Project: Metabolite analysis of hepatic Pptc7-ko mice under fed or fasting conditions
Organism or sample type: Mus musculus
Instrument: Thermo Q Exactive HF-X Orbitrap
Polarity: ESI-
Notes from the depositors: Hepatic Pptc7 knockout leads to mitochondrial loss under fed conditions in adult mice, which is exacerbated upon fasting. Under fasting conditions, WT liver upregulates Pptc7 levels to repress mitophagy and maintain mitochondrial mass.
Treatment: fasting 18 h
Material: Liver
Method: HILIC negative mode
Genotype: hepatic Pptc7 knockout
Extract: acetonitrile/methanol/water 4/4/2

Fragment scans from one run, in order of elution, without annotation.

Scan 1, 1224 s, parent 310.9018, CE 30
# high
274.881	292.891
# low
232.924

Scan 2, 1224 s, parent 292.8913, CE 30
# high
274.881
# mid
292.891	232.924

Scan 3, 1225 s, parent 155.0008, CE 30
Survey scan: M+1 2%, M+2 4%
# high
59.013

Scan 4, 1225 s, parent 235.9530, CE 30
# high
61.987
# low
217.909

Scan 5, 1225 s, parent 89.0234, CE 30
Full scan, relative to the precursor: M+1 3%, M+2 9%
# high
89.023
# low
71.013	60.992	55.910	85.912	81.042

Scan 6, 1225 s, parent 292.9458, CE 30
# high
274.881
# mid
232.924

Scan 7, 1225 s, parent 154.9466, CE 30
# high
59.013
# mid
154.947

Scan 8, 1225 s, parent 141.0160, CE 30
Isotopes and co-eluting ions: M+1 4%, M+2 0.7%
# high
59.013
# mid
109.398	92.977	104.421	94.814	51.740	63.405	63.519	66.448

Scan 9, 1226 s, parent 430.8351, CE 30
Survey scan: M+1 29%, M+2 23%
# high
412.825

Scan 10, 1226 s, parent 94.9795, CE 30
# high
76.969
# mid
94.980

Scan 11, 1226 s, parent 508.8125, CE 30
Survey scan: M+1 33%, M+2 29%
# high
508.813
# mid
490.802
# low
412.825

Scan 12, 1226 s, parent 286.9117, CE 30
# high
232.924
